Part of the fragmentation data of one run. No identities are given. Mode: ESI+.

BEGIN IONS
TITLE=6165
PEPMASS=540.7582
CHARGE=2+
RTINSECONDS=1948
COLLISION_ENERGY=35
378.7792 12
417.9000 79
423.8965 2
432.9053 100
441.8392 13
450.8199 5
459.8128 8
513.8566 4
522.8052 57
523.4473 12
531.8198 53
532.5038 5
END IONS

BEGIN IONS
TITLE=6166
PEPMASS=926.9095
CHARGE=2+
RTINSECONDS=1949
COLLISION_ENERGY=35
495.0943 11
700.2199 26
722.6871 29
772.4833 12
781.2589 74
788.4586 11
868.3547 18
905.5095 36
909.2151 20
1108.4825 65
1270.1453 23
1270.7689 20
1399.5636 100
1561.4791 30
1769.8914 19
1846.9618 18
1849.6202 14
1853.3280 33
END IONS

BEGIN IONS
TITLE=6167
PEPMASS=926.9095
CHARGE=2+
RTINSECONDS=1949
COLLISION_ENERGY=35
453.7142 23
700.3102 33
714.5037 24
723.3118 40
781.2648 21
782.2403 33
873.9274 24
893.4531 21
904.2208 23
905.8021 69
1035.2192 51
1105.1484 23
1108.3934 29
1109.3348 51
1400.3832 100
1561.9105 44
1562.5223 56
1838.7367 77
END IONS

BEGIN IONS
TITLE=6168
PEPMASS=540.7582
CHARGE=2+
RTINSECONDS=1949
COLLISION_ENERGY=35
378.8386 17
417.9888 68
432.9618 100
433.9113 6
442.0366 7
450.8691 4
459.8246 6
513.8465 2
522.9670 66
523.9825 4
531.9136 86
532.8720 3
756.4146 2
END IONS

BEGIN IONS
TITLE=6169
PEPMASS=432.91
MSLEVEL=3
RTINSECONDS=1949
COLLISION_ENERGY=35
263.1876 70
264.2524 3
334.3328 4
335.1453 2
350.3151 4
359.3261 21
375.3109 15
375.9514 3
409.8083 17
415.3768 6
423.9452 100
424.7953 2
END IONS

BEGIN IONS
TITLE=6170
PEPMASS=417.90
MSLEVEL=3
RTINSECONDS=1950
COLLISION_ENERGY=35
215.0809 3
263.1997 100
264.2322 4
277.1715 3
286.8885 7
305.2241 9
327.5771 5
335.3277 16
344.1927 41
344.8644 9
360.3676 41
360.9890 9
394.8092 14
400.4144 4
409.0871 28
410.0402 3
END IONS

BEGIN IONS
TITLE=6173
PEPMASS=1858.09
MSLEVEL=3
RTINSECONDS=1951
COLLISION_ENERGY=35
735.7919 10
1722.6410 10
1733.7010 28
1735.8859 16
1748.3231 12
1774.0181 15
1782.1731 9
1783.5604 12
1792.0021 13
1800.8208 9
1805.1344 9
1806.8177 100
1815.2408 84
1832.1460 23
1842.8768 16
1850.0472 15
1852.7233 19
1853.8534 10
END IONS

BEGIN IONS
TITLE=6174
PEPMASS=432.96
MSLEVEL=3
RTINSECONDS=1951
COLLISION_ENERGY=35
263.1409 61
264.2403 11
301.8400 2
335.2224 3
350.2312 4
350.8341 3
352.1771 4
359.2013 24
359.8759 5
375.3139 21
375.9623 6
409.8713 19
410.9029 4
417.7553 2
424.0242 100
END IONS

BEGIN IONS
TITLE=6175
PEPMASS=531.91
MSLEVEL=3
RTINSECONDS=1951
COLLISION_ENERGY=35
378.7540 13
418.0180 70
423.9071 3
432.9073 100
441.7653 6
450.9322 6
522.9642 6
END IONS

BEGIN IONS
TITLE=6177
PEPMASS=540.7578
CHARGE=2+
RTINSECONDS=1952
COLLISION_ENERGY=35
378.7618 14
417.8740 63
432.9465 100
441.8089 6
450.9601 4
459.8228 6
514.0740 3
522.8995 57
531.8774 48
END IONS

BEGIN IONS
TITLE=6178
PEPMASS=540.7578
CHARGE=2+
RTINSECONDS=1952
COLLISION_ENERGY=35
378.9789 13
418.0160 76
433.0210 100
441.9742 8
450.7672 2
459.7926 3
513.9563 5
522.9423 62
531.9373 81
END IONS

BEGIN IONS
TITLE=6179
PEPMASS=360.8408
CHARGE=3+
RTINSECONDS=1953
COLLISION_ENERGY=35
282.1662 3
328.2672 3
349.0845 2
352.4191 3
435.4001 2
450.7221 9
451.4356 4
459.9571 100
563.4421 9
END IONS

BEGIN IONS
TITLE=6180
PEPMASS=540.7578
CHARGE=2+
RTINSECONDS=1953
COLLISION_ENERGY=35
379.0090 15
418.0321 60
418.9348 7
433.0521 96
433.9035 12
442.2112 8
450.8525 5
459.9366 8
513.7600 2
523.0228 59
523.8456 9
531.9915 100
532.8692 7
END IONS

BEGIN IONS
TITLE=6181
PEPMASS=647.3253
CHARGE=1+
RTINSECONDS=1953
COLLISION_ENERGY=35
446.2216 3
459.3491 100
464.3293 17
472.3464 3
482.3101 83
500.3040 49
524.1234 3
538.8516 6
539.4551 2
592.9801 2
611.2694 3
629.3600 39
636.8046 4
END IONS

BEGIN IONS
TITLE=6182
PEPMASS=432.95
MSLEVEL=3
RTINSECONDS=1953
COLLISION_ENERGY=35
263.1715 75
287.7926 2
301.8864 3
350.4011 6
359.3343 32
375.2709 36
382.3394 5
409.8483 13
410.6795 2
415.2663 5
423.8819 100
426.1405 2
END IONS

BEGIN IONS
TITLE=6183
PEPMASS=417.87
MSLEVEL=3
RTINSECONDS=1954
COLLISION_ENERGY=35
217.0699 4
263.1378 100
264.1587 7
272.5797 3
286.7421 9
305.2887 6
322.2059 5
335.3987 17
337.3956 3
344.2174 58
344.9134 4
360.3870 63
361.6016 2
378.4099 2
394.9113 27
399.7493 4
408.9177 45
409.8382 3
END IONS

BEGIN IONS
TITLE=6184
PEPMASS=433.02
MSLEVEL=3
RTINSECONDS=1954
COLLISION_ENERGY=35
263.0962 58
264.1838 7
327.3072 2
334.2120 5
335.2749 5
341.4682 2
350.2361 5
350.8807 2
359.5068 22
375.3017 20
375.9169 13
402.6541 4
410.0125 9
424.0229 100
424.8305 4
END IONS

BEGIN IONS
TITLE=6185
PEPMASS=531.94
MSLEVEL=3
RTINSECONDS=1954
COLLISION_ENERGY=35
378.8546 12
417.8372 86
423.8596 2
432.9227 100
441.9089 6
450.8314 4
522.8696 10
END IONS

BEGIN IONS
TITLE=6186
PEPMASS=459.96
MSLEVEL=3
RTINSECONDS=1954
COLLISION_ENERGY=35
378.7082 4
417.8547 19
418.4666 2
432.8650 24
441.7501 33
450.7661 100
END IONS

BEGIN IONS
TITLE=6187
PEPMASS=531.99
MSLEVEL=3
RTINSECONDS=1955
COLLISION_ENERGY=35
378.7667 8
379.4003 3
417.9724 72
423.9794 3
432.9640 100
450.8682 6
522.8762 9
END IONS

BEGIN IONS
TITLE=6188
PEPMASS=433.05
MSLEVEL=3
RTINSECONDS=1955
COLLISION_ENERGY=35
235.1146 3
263.2058 75
264.2130 21
301.4855 3
302.4727 3
335.1954 4
350.5501 24
352.0162 4
359.4743 34
360.5632 3
375.4608 32
401.2865 4
409.8558 14
411.0630 5
415.1335 3
424.0168 100
424.8945 30
425.5606 6
END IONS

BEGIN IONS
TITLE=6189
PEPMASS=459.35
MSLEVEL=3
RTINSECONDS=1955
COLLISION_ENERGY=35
148.0491 8
181.0912 13
199.0762 11
215.0022 6
243.4627 4
261.2275 93
267.0609 5
284.4479 3
294.1386 100
312.2276 52
344.2573 3
354.1804 3
362.1016 10
372.2054 17
413.2317 8
415.4755 5
423.5524 4
441.3967 43
END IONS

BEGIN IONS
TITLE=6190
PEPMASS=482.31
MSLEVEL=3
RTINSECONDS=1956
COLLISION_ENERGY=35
282.1898 3
293.9694 2
350.3614 3
351.1474 4
369.1210 3
418.5499 3
437.1165 2
446.2024 34
447.3661 3
454.3498 6
464.2371 100
END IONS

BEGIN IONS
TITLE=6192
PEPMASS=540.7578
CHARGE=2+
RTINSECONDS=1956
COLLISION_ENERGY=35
378.7555 11
417.9175 62
423.8321 2
432.9279 100
441.8276 7
450.7863 4
459.8694 4
513.9030 3
522.8605 58
531.8378 52
756.6080 2
END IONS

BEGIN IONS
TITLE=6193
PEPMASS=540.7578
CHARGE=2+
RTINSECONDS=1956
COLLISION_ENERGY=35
378.9821 15
418.0290 70
419.0243 2
423.9996 3
432.9973 100
433.8748 3
441.9572 8
450.8926 7
459.8561 6
513.7709 2
522.9412 66
531.9357 81
END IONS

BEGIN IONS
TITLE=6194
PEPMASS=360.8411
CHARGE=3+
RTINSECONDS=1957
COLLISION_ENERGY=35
450.7869 16
459.8011 100
460.4151 4
END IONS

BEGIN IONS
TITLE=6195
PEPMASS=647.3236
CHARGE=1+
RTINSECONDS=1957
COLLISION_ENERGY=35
387.2355 5
441.3315 2
446.4741 2
459.3779 100
464.3815 20
482.2823 82
500.1827 54
611.3630 6
620.0513 2
629.3937 44
630.7776 2
635.4730 2
636.8745 2
638.7649 2
END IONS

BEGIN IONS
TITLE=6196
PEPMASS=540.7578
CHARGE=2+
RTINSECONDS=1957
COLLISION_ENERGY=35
379.0235 13
418.1050 63
418.9545 7
424.0743 2
433.0995 100
433.8686 11
442.0647 7
451.0862 4
459.9778 5
513.8866 2
523.1205 64
523.8681 8
532.0449 92
532.9653 7
756.4615 2
END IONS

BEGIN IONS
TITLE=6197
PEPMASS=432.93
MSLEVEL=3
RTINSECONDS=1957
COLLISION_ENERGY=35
263.2038 78
264.1613 3
301.7334 6
306.3647 3
334.3017 3
335.2662 5
341.2559 2
350.3553 12
359.2744 27
359.9307 5
375.3499 35
400.9427 3
409.8709 13
410.6401 2
415.5587 3
423.9555 100
END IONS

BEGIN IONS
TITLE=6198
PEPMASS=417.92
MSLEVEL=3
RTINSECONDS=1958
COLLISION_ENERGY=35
215.1107 2
263.1304 100
264.2876 5
272.9100 2
286.5902 3
291.9042 3
305.2993 4
322.2300 5
335.2807 8
344.2426 57
356.2863 3
360.2823 27
360.9378 3
382.2900 3
394.8868 19
409.0293 26
409.8062 6
END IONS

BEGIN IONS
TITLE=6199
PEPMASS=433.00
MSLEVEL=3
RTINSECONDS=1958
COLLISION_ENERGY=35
263.1260 52
264.1667 11
341.2996 2
350.4064 10
359.2247 26
359.8978 3
369.0790 2
375.2668 27
375.9198 7
400.9345 9
410.1019 13
414.7879 10
415.5540 3
424.0658 100
424.8683 9
426.4654 2
END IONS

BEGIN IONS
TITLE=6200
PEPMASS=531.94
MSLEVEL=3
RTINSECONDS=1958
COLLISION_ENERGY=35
378.8762 5
417.9166 75
423.8762 3
432.9214 100
433.8840 2
441.9225 3
450.7599 8
522.9145 6
END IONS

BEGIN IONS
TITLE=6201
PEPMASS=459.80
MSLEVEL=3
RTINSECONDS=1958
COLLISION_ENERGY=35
263.2235 3
378.8029 7
384.7333 5
417.7935 26
432.7980 41
433.5727 5
441.8817 22
450.8052 100
END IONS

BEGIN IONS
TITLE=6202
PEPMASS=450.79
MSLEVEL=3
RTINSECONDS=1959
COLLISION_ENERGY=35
263.3061 21
417.7369 37
433.0796 100
441.7439 16
442.3461 25
END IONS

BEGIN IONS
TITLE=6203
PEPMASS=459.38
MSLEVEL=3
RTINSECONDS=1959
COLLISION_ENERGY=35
147.7532 7
181.1571 28
187.0914 6
199.2015 7
215.1551 3
261.2221 82
265.9529 5
284.1258 12
294.0323 100
312.2251 33
354.0688 5
362.2003 12
372.1064 14
413.3915 9
415.3587 3
441.1777 57
END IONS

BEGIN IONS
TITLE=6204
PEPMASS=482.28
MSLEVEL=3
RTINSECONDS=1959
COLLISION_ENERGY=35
250.0076 2
294.0925 7
351.0301 12
369.1856 12
418.4743 3
420.3388 3
437.7415 3
446.2773 25
454.2425 11
464.2457 100
END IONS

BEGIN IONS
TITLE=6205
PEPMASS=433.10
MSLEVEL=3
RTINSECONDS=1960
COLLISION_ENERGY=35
263.2117 57
264.1955 14
334.1859 3
350.4748 13
359.4971 31
360.3701 4
375.3838 25
376.4016 3
401.0045 2
409.9595 16
415.0919 8
424.0774 100
425.1546 3
END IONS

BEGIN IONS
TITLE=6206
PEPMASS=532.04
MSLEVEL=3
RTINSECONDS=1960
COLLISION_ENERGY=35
379.1161 10
384.8389 3
418.0304 65
424.0861 3
433.0245 100
450.8687 7
522.7263 3
523.3360 2
END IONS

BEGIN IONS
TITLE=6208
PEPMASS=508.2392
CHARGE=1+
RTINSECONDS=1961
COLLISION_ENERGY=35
169.0828 5
207.0471 11
235.1373 29
256.1538 13
314.2383 5
322.1822 33
332.0562 8
357.2741 12
367.3135 6
375.2512 30
385.1641 51
403.2775 100
421.4036 4
437.3071 17
472.3876 6
490.2679 68
497.8916 5
499.1075 4
END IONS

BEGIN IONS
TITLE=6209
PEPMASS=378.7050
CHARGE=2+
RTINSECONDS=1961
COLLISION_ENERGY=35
226.1043 12
263.1347 65
264.1270 7
305.2932 16
312.6717 11
321.2704 50
321.8896 15
355.8944 17
360.9507 11
369.7802 40
370.4286 52
476.3130 9
477.3912 6
494.3373 100
495.4392 19
513.2747 26
514.4195 7
609.4956 6
END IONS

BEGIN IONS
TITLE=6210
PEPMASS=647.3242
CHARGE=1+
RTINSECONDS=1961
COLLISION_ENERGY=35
369.2922 2
446.2864 2
454.2963 3
459.3490 100
464.2120 17
472.2187 3
482.3035 62
500.1884 44
539.2044 4
601.0831 3
611.2937 4
628.8281 12
629.4598 37
632.8810 4
633.7913 2
634.7245 3
END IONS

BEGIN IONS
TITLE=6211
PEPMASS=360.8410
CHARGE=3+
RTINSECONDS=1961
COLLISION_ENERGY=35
450.8863 16
459.8026 100
460.4180 10
563.5911 5
END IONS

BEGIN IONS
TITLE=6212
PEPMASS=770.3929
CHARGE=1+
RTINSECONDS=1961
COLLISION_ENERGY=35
245.1353 14
342.1752 100
429.3188 21
508.2389 8
526.4016 14
558.2066 4
596.2315 2
608.0838 2
623.0047 3
647.4744 3
662.0562 5
680.5364 3
689.1852 4
698.5901 2
700.6695 3
723.4277 3
727.1186 3
752.4960 21
END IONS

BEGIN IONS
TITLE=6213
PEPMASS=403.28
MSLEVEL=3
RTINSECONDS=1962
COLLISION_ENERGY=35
184.9571 8
208.2582 3
217.0356 2
219.0657 3
238.0494 9
288.3615 3
314.0850 4
332.1971 22
334.1069 6
357.2139 16
358.1900 3
375.2236 95
385.2789 100
END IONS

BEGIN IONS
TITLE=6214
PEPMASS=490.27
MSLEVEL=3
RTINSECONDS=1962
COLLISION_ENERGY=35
169.0923 12
203.1753 8
208.3233 6
220.3667 4
235.2825 19
238.0723 11
292.1198 5
304.3737 7
322.2256 100
332.5054 8
385.1862 7
403.2010 12
419.2375 26
445.1021 6
447.0115 8
454.1458 6
455.2570 14
472.3009 74
END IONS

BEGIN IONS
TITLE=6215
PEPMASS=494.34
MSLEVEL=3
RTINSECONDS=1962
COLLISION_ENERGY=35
294.2876 4
339.2214 6
351.3637 3
357.0785 6
361.2707 2
363.1807 12
379.3604 7
381.2993 17
407.2714 12
458.4080 6
459.2569 3
466.4055 14
476.3738 100
477.3784 25
END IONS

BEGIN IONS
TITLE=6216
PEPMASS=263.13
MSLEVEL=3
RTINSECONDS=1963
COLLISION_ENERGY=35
94.3817 27
119.7911 29
166.1494 100
235.3104 34
245.3677 34
END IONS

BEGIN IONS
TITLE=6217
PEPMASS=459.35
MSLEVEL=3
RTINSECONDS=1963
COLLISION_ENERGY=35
199.3023 31
214.7431 9
243.0675 10
261.3604 100
284.1988 5
294.1126 90
312.1843 33
362.3721 7
372.3148 5
413.3238 24
441.2899 18
END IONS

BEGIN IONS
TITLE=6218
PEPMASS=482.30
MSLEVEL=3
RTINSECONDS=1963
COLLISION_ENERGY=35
181.1503 3
283.9560 2
294.1710 3
351.2768 11
369.2992 13
401.1561 3
419.1542 7
429.1886 7
446.3679 13
447.3729 16
454.4423 6
464.1708 100
END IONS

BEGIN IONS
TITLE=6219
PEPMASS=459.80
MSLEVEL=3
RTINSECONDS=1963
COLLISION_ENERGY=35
384.8882 33
417.6547 12
418.3791 6
421.5297 3
423.7769 2
424.8725 5
432.8348 21
441.7577 27
450.8011 100
END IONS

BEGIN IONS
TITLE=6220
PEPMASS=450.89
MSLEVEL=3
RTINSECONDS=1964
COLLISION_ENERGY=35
263.3505 3
417.8448 100
418.5165 8
432.8772 32
END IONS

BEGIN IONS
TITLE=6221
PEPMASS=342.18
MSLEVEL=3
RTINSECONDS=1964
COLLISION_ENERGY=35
125.8217 3
147.9903 4
194.9917 6
245.1731 100
324.3402 7
END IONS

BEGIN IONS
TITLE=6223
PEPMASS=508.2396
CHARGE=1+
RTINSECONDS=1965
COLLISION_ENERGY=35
207.1649 10
235.0772 18
256.0573 15
314.2220 3
322.2269 30
332.1811 6
340.1537 4
357.2161 8
367.2092 4
375.2455 25
385.2535 44
403.2686 100
421.2924 4
437.3073 18
454.1082 3
472.3374 5
490.3382 58
498.4626 5
END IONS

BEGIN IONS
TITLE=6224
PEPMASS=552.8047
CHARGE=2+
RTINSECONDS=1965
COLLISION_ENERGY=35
244.1259 36
440.3392 7
444.9045 4
462.8021 16
471.9139 17
525.8368 3
534.6458 4
540.8742 3
543.7377 4
645.4630 3
665.3950 7
681.4542 4
699.4583 11
737.9885 3
843.4407 29
844.4902 2
861.5120 100
862.5943 8
END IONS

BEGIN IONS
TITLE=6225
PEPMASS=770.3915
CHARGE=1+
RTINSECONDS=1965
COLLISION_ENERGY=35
245.1205 7
342.1850 100
429.1830 22
526.3873 11
558.2904 4
622.9333 2
752.4094 22
759.0318 5
END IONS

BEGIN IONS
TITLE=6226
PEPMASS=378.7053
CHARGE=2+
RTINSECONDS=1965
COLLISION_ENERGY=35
226.1551 10
251.0366 5
263.1322 60
264.1993 6
305.3342 15
312.8317 11
321.3453 58
355.8922 15
361.1577 8
370.0710 84
370.8000 10
476.3548 10
477.4107 7
494.3534 100
495.4113 15
513.2924 25
514.1942 4
609.4917 7
END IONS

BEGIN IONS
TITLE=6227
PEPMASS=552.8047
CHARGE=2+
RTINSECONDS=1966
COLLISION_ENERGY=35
244.1314 37
245.1864 3
440.3305 8
444.9726 5
462.9430 31
471.9716 32
479.8989 4
543.7576 11
568.5700 2
665.4619 8
666.5663 3
681.4518 4
699.4861 11
700.4422 5
843.4431 27
844.4887 12
861.4964 100
862.5180 37
END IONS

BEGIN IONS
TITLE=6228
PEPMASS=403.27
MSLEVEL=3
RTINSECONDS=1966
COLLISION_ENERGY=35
184.9921 5
219.1081 3
238.0061 6
288.1193 5
306.0099 3
332.1765 31
334.1466 3
357.1869 13
358.2570 5
367.3139 5
373.3014 3
375.3087 84
385.1810 100
END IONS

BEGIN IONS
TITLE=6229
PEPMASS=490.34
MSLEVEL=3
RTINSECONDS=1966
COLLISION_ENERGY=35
208.1817 4
235.1658 8
237.6168 6
258.4498 5
304.3333 13
313.9481 8
322.2639 100
334.8537 8
375.4241 9
383.4168 6
385.2587 5
401.1582 3
403.2669 20
419.1978 11
421.4302 10
447.3700 61
454.1411 7
472.2932 70
END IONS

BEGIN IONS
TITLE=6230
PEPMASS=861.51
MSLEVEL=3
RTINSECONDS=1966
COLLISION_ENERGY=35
537.5058 3
615.4918 57
617.3806 2
627.3757 5
645.4593 78
663.5453 5
681.4412 16
699.6470 2
815.8154 2
825.3441 6
843.4500 100
END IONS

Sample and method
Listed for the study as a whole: food metagenome, blank sample
Acquired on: LTQ-FT (Thermo Fisher Scientific)
Run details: organism: food metagenome; food: Lactic acid bacteria beverages
Project: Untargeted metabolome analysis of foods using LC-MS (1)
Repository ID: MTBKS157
